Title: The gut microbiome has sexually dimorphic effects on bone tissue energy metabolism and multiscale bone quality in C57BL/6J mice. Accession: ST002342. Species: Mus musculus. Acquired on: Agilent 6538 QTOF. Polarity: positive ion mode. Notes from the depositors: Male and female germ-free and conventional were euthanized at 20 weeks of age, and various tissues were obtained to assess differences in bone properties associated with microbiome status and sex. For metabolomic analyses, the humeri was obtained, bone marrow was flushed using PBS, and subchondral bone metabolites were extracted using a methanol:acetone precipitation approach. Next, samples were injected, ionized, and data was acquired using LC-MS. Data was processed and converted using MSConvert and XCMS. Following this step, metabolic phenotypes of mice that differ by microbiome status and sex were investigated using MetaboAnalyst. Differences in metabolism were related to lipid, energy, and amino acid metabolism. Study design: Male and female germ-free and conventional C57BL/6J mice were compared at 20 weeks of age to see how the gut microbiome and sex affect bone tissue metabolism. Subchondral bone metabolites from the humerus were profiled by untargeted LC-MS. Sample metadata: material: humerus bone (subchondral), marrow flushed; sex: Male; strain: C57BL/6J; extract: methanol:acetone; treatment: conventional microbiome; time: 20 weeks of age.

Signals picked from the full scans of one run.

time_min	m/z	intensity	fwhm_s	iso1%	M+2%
0.18	100.109	3.3e4	41	-	-
0.21	102.127	2.7e5	40	8	-
0.21	122.095	1.5e5	40	-	-
0.21	103.952	7.9e4	40	-	-
0.21	105.951	3.7e4	40	-	-
0.21	294.932	1.0e4	39	-	-
0.23	226.948	2.7e4	37	-	-
0.25	124.086	5.0e4	40	-	-
0.25	135.001	1.1e4	39	-	-
0.30	136.110	3.9e4	40	-	-
0.30	150.123	1.8e4	40	14	-
0.36	158.959	1.8e4	39	-	-
0.48	123.088	8.6e4	41	-	-
0.84	682.358	1.1e4	7	44	-
0.86	659.281	1.2e4	5	-	-
0.89	359.216	7.0e4	4	-	-
0.89	383.215	2.2e4	4	-	-
0.89	343.216	2.2e4	4	-	-
0.89	398.235	1.2e4	5	-	-
0.98	460.262	1.1e6	7	22	-
1.00	625.385	2.8e6	5	33	7
1.00	581.354	2.3e6	7	32	-
1.00	604.438	2.0e6	7	37	8
1.00	648.459	1.8e6	5	37	8
1.00	537.333	1.6e6	5	29	-
1.00	560.407	1.6e6	5	33	-
1.00	576.401	1.1e6	7	32	7
1.00	493.306	1.0e6	5	28	-
1.00	415.208	8.7e5	7	27	-
1.00	516.380	8.0e5	5	31	-
1.00	851.391	7.6e5	8	51	16
1.00	532.379	5.1e5	7	32	-
1.00	472.353	3.7e5	5	31	-
1.00	449.279	3.3e5	7	26	-
1.00	119.082	2.4e5	5	-	-
1.00	639.395	1.7e5	4	-	-
1.00	488.352	1.6e5	5	-	-
1.00	662.473	1.2e5	4	-	-
1.00	595.374	1.1e5	5	-	-
1.00	405.255	1.1e5	7	-	-
1.00	618.446	1.0e5	7	-	-
1.00	103.952	7.4e4	4	-	-
1.00	597.336	6.6e4	8	-	-
1.02	669.410	1.8e6	7	34	8
1.02	620.428	1.4e6	5	35	8
1.02	437.183	1.4e6	5	25	5
1.02	713.437	7.9e5	11	39	9
1.02	245.133	7.8e5	7	-	-
1.02	289.155	4.9e5	8	-	-
1.02	124.086	4.7e5	8	-	-
1.02	683.421	1.5e5	5	-	-
1.02	136.110	1.2e5	10	-	-
1.02	678.466	1.2e5	5	-	-
1.02	676.493	1.1e5	5	-	-
1.02	123.088	1.1e5	5	-	-
1.02	634.445	9.3e4	5	-	-
1.02	641.358	8.4e4	5	-	-
1.02	727.449	8.2e4	8	37	-
1.02	632.467	7.3e4	7	-	-
1.02	588.436	4.8e4	8	-	-
1.05	664.453	1.6e6	7	37	8
1.05	757.458	2.9e5	7	39	-
1.05	488.290	2.1e5	11	32	-
1.05	720.515	1.4e5	4	-	-
1.05	685.386	1.0e5	7	-	-
1.05	544.411	4.3e4	11	-	-
1.07	122.095	4.3e5	10	-	-
1.09	102.127	4.0e5	15	8	-
1.09	312.230	1.6e5	12	-	-
1.09	722.495	8.2e4	8	39	-
1.09	453.164	7.3e4	15	-	-
1.09	764.539	5.5e4	10	45	-
1.11	708.476	7.7e5	8	40	9
1.11	729.410	8.3e4	10	40	-
1.11	176.025	2.1e4	8	-	-
1.11	518.389	2.0e4	5	-	-
1.14	736.510	9.9e5	8	-	-
1.14	738.521	1.0e5	8	-	-
1.14	628.336	5.8e4	8	-	-
1.16	574.424	3.4e4	10	-	-
1.18	766.521	3.8e4	14	45	-
1.20	794.551	6.9e4	16	47	-
1.23	752.509	3.0e5	18	43	11
1.25	780.536	7.2e5	12	43	11
1.25	619.450	2.4e4	8	-	-
1.25	377.227	1.7e4	5	-	-
1.25	578.406	1.6e4	8	-	-
1.27	604.429	1.3e6	7	36	8
1.30	175.150	4.3e4	22	-	-
1.30	243.117	1.9e4	12	-	-
1.32	648.459	2.1e6	8	35	7
1.32	192.155	9.1e5	20	10	-
1.32	174.143	4.4e5	22	-	-
1.32	662.473	1.2e5	10	38	-
1.32	356.256	8.8e4	16	18	-
1.32	156.135	6.3e4	22	-	-
1.32	838.573	6.3e4	11	48	-
1.32	116.102	4.9e4	23	-	-
1.32	267.056	4.3e4	16	-	-
1.32	393.219	3.9e4	18	-	-
1.32	134.113	3.9e4	18	-	-
1.32	622.431	2.9e4	10	-	-
1.32	265.076	2.4e4	18	-	-
1.32	444.272	2.4e4	15	-	-
1.32	262.196	2.0e4	20	-	-
1.32	400.250	1.9e4	15	-	-
1.34	337.123	2.1e4	15	-	-
1.34	627.387	2.0e4	5	-	-
1.34	342.205	1.9e4	8	-	-
1.34	474.252	1.7e4	7	-	-
1.36	824.562	4.5e5	11	44	13
1.39	796.533	1.2e5	40	45	-
1.39	706.497	1.1e5	11	43	-
1.39	321.123	7.0e4	18	-	-
1.39	720.515	2.2e4	10	-	-
1.39	817.457	1.8e4	35	-	-
1.39	342.244	1.7e4	14	-	-
1.41	692.488	1.6e6	12	39	10
1.41	664.453	4.8e5	10	37	9
1.41	685.386	5.6e4	10	39	-
1.41	683.421	3.2e4	8	-	-
1.41	275.107	2.3e4	11	-	-
1.41	488.298	2.1e4	16	-	-
1.41	533.101	1.8e4	15	-	-
1.43	669.410	4.9e5	10	37	9
1.43	204.118	6.3e4	14	-	-
1.43	333.182	3.7e4	11	-	-
1.43	319.132	3.5e4	22	-	-
1.43	192.020	2.8e4	22	-	-
1.43	418.076	1.9e4	14	-	-
1.43	275.141	1.7e4	7	-	-
1.45	257.097	2.2e4	38	-	-
1.45	386.230	1.1e4	19	-	-
1.48	750.525	7.9e4	18	43	-
1.48	628.336	4.6e4	19	38	-
1.48	287.053	2.2e4	11	-	-
1.48	555.085	2.0e4	12	-	-
1.50	289.036	8.5e4	25	-	-
1.50	722.495	4.1e4	11	37	-
1.50	160.127	3.9e4	26	-	-
1.50	440.060	2.3e4	14	-	-
1.50	882.602	1.9e4	19	-	-
1.50	764.539	1.4e4	7	-	-
1.52	713.437	6.7e5	11	40	10
1.52	708.476	3.8e5	14	41	10
1.52	737.510	3.6e5	19	-	-
1.52	727.449	5.3e4	11	43	-
1.52	729.410	5.2e4	14	37	-
1.52	739.523	1.8e4	10	-	-
1.52	195.117	1.4e4	19	-	-
1.55	214.136	2.4e5	29	11	-
1.55	868.586	9.9e4	23	51	15
1.55	174.010	5.2e4	23	-	-
1.55	319.169	1.8e4	10	-	-
1.57	363.155	2.2e4	33	-	-
1.57	290.037	9.7e3	14	-	-
1.57	861.487	9.5e3	11	-	-
1.59	840.558	5.2e4	25	46	-
1.61	391.188	9.3e3	10	-	-
1.64	766.521	2.8e4	16	49	-
1.64	217.185	1.3e4	22	-	-
1.64	465.222	1.0e4	10	-	-
1.66	771.478	6.4e4	12	42	-
1.66	773.431	3.5e4	16	43	-
1.66	173.076	2.6e4	23	-	-
1.66	245.133	9.6e3	48	-	-
1.68	757.458	6.9e5	12	43	11
1.68	754.513	3.1e4	16	-	-
1.68	783.542	9.3e3	10	-	-
1.70	217.103	5.8e5	26	10	-
1.73	279.078	9.6e3	38	-	-
1.75	217.164	2.5e4	23	-	-
1.77	219.106	9.5e3	18	-	-
1.79	810.551	1.6e4	18	45	-
1.82	884.586	1.7e4	26	46	-
1.82	509.252	1.0e4	15	-	-
1.84	102.088	9.7e4	110	-	-
1.84	825.571	6.6e4	14	-	-
1.84	815.500	5.6e4	16	45	-
1.84	912.613	2.1e4	31	-	-
1.84	226.100	1.5e4	49	-	-
1.84	798.536	1.5e4	34	-	-
1.86	801.487	5.0e5	14	45	12
1.86	160.132	3.3e4	14	-	-
1.91	753.492	1.0e4	7	-	-
1.93	284.203	5.5e4	14	15	-
1.93	203.011	3.4e4	35	-	-
1.93	243.079	1.3e4	33	-	-
1.93	913.618	1.2e4	33	-	-
1.93	371.011	1.1e4	20	-	-
1.93	329.043	1.1e4	44	-	-
1.93	399.006	9.8e3	12	-	-
1.95	197.001	2.6e5	23	7	-
1.95	123.054	1.0e5	12	9	-
1.95	138.097	5.9e4	11	-	-
1.95	239.142	5.5e4	15	-	-
1.95	175.016	2.1e4	14	-	-
1.95	407.182	2.0e4	23	-	-
1.95	327.052	1.3e4	7	-	-
2.00	392.999	1.4e4	15	-	-
2.00	116.102	1.2e4	18	-	-
2.02	859.529	5.0e4	12	43	17
2.04	845.516	3.8e5	11	45	13
2.07	434.250	5.1e4	8	46	-
2.07	110.031	3.4e4	18	-	-
2.07	414.981	1.9e4	14	-	-
2.07	354.958	1.4e4	22	-	-
2.09	261.128	1.7e6	19	10	2
2.09	153.039	8.0e4	18	-	-
2.09	136.013	1.5e4	18	-	-
2.09	124.152	1.4e4	12	-	-
2.09	797.515	1.0e4	7	-	-
2.11	218.982	8.5e4	30	-	-
2.16	328.230	2.9e4	16	-	-
2.16	286.971	1.7e4	26	-	-
2.16	265.065	9.4e3	18	-	-
2.18	903.555	3.3e4	14	53	-
2.18	451.212	1.3e4	22	-	-
2.20	463.274	1.7e4	12	58	-
2.20	270.975	1.4e4	31	-	-
2.20	451.205	1.4e4	18	-	-
2.20	437.190	1.2e4	16	-	-
2.23	889.538	2.0e5	12	48	14
2.23	456.264	9.4e4	14	48	-
2.23	135.001	4.1e4	56	-	-
2.23	203.046	3.6e4	15	-	-
2.23	104.990	2.2e4	22	-	-
2.25	905.510	1.9e4	10	40	-
2.25	358.222	1.6e4	27	-	-
2.25	230.245	1.3e4	29	-	-
2.27	305.154	1.0e6	16	14	2
2.27	372.238	1.9e4	16	-	-
2.27	324.241	1.4e4	31	-	-
2.27	116.106	1.2e4	19	-	-
2.27	214.248	1.0e4	33	-	-
2.29	184.089	2.2e4	29	-	-
2.29	233.061	1.2e4	18	-	-
2.29	283.172	1.2e4	15	-	-
2.29	137.041	1.1e4	30	-	-
2.29	265.059	1.1e4	10	-	-
2.32	137.106	2.4e4	45	-	-
2.32	321.123	2.1e4	10	-	-
2.32	233.056	1.2e4	20	-	-
2.34	977.592	1.9e4	26	55	-
2.34	130.155	1.4e4	44	-	-
2.36	372.252	2.7e4	14	25	-
2.36	104.353	1.1e4	18	-	-
2.36	104.396	1.0e4	22	-	-
2.39	349.176	6.4e5	15	-	-
2.39	350.184	9.6e4	15	-	-
2.39	485.282	2.2e4	27	57	-
2.39	327.197	1.4e4	15	-	-
2.39	947.577	1.2e4	33	52	-
2.39	495.231	9.2e3	16	-	-
2.41	933.562	5.8e4	29	51	15
2.41	226.948	3.6e4	31	-	-
2.41	106.112	1.5e4	16	-	-
2.41	158.959	1.5e4	38	-	-
2.41	200.970	1.0e4	37	-	-
2.43	478.275	9.2e4	27	52	-
2.43	120.101	5.6e4	15	-	-
2.43	949.537	4.2e4	10	48	26
2.43	486.264	3.2e4	8	50	-
2.43	116.102	1.2e4	15	-	-
2.43	475.799	1.1e4	11	-	-
2.45	365.153	1.6e5	14	15	10
2.45	351.180	1.7e4	15	-	-
2.48	344.222	9.6e3	12	-	-
2.50	243.936	2.2e4	26	-	-
2.50	212.140	1.1e4	94	-	-
2.52	104.104	5.2e6	91	5	-
2.52	123.088	5.8e5	60	-	-
2.52	138.101	6.3e4	19	-	-
2.52	107.965	3.8e4	25	-	-
2.52	104.413	9.7e3	12	-	-
2.54	104.381	1.1e4	18	-	-
2.54	123.939	1.0e4	18	-	-
2.57	507.300	1.6e4	26	71	-
2.59	162.109	4.5e4	35	-	-
2.59	234.976	3.0e4	14	-	-
2.59	212.997	2.0e4	19	-	-
2.59	250.196	1.6e4	15	-	-
2.59	206.170	1.5e4	16	-	-
2.59	416.278	1.1e4	12	-	-
2.61	500.290	7.2e4	11	56	-
2.61	508.280	5.1e4	11	-	-
2.61	522.300	2.9e4	25	56	-
2.61	993.567	1.6e4	22	54	-
2.61	497.812	1.4e4	10	90	-
2.61	515.282	1.1e4	12	64	-
2.63	393.206	5.2e5	14	18	3
2.63	508.272	5.2e4	8	42	-
2.63	516.261	1.1e4	10	-	-
2.66	316.980	9.5e3	5	-	-
2.68	202.987	3.7e4	27	-	-
2.70	409.178	4.6e5	12	17	10
2.70	388.249	3.1e4	14	23	-
2.70	371.219	1.7e4	12	-	-
2.73	212.951	2.6e4	26	-	-
2.73	234.934	1.3e4	40	-	-
2.75	116.102	1.6e4	63	-	-
2.77	196.982	5.4e4	25	-	-
2.79	181.007	1.4e5	25	7	-
2.79	313.048	7.0e4	23	14	-
2.79	174.998	1.2e4	18	-	-
2.79	537.293	1.2e4	15	-	-
2.79	166.128	1.0e4	90	-	-
2.82	137.041	1.1e6	19	7	1
2.82	291.062	1.6e5	19	13	-
2.82	159.025	1.3e5	20	7	-
2.82	119.032	5.0e4	20	-	-
2.82	307.041	4.8e4	18	14	-
2.82	427.105	1.6e4	15	-	-
2.82	140.103	1.4e4	15	-	-
2.82	449.087	1.1e4	16	-	-
2.82	529.310	1.1e4	26	-	-
2.82	471.069	1.0e4	7	-	-
2.82	120.017	1.0e4	18	-	-
2.84	110.031	5.5e4	20	-	-
2.84	329.018	4.1e4	25	-	-
2.84	530.287	4.0e4	19	58	-
2.84	432.274	3.6e4	14	23	-
2.84	559.140	2.2e4	14	-	-
2.84	538.277	2.0e4	12	51	-
2.84	581.128	1.0e4	12	-	-
2.84	603.105	1.0e4	11	-	-
2.86	120.097	3.8e4	15	-	-
2.86	344.997	9.8e3	42	-	-
2.88	506.290	9.7e3	18	-	-
2.88	415.250	9.6e3	10	-	-
2.91	453.201	6.8e5	14	18	9
2.91	437.227	4.2e5	14	21	4
2.91	138.097	9.5e4	74	-	-
2.93	125.087	6.1e4	99	-	-
2.93	218.962	2.7e4	35	-	-
2.93	124.152	1.7e4	48	-	-
2.93	460.307	9.7e3	11	-	-
3.00	124.132	3.5e4	95	-	-
3.00	559.312	1.0e4	19	-	-
3.02	508.280	1.1e4	11	-	-
3.04	560.292	1.8e4	20	70	-
3.04	544.313	1.5e4	23	57	-
3.04	152.115	1.3e4	106	-	-
3.04	139.104	9.9e3	19	-	-
3.07	205.063	1.3e5	25	7	-
3.07	552.302	2.7e4	20	70	-
3.07	476.299	2.2e4	12	-	-
3.07	160.127	1.8e4	31	-	-
3.07	266.068	1.7e4	41	-	-
3.09	481.253	3.3e5	14	22	5
3.09	227.048	4.8e4	31	-	-
3.09	244.072	2.3e4	20	-	-
3.09	363.155	1.6e4	18	-	-
3.09	221.035	1.4e4	25	-	-
3.11	528.302	1.0e4	19	-	-
3.13	497.230	5.7e5	12	22	10
3.13	234.976	1.2e4	23	-	-
3.13	504.328	1.1e4	11	-	-
3.13	212.997	1.0e4	19	-	-
3.16	118.120	1.9e4	140	-	-
3.23	104.246	1.6e4	33	-	-
3.25	104.282	1.4e4	46	-	-
3.25	104.300	1.2e4	14	-	-
3.25	104.364	9.6e3	12	-	-
3.27	407.182	1.1e4	20	-	-
3.29	104.268	1.5e4	22	-	-
3.29	116.106	1.3e4	12	-	-
3.32	162.123	1.6e4	50	-	-
3.32	104.257	1.5e4	46	-	-
3.32	520.323	1.2e4	11	-	-
3.32	544.256	1.1e4	11	-	-
3.34	103.952	1.4e5	46	-	-
3.34	243.019	1.5e4	37	-	-
3.36	525.277	1.9e5	12	26	6
3.36	423.154	1.0e4	19	-	-
3.38	541.259	4.4e5	12	-	-
3.38	542.254	1.1e5	11	48	-
3.38	105.951	6.7e4	45	-	-
3.38	112.046	2.5e4	44	-	-
3.43	258.896	1.6e4	23	-	-
3.43	134.093	1.6e4	46	-	-
3.43	560.794	1.0e4	14	-	-
3.45	282.043	1.1e4	40	-	-
3.48	152.055	2.0e4	14	-	-
3.50	582.302	1.3e4	16	-	-
3.50	604.318	1.0e4	18	76	-
3.57	242.922	2.6e4	25	-	-
3.57	122.923	2.6e4	25	-	-
3.57	467.182	1.5e4	11	-	-
3.57	564.349	1.1e4	7	-	-
3.57	572.325	1.0e4	15	86	-
3.59	585.277	2.9e5	10	27	13
3.59	226.948	2.0e4	29	-	-
3.59	637.295	1.2e4	10	-	-
3.61	569.309	2.1e5	10	25	6
3.61	136.110	6.9e4	91	-	-
3.61	108.077	4.1e4	45	-	-
3.61	150.123	2.6e4	95	-	-
3.61	574.315	2.2e4	16	68	-
3.61	148.110	1.5e4	104	-	-
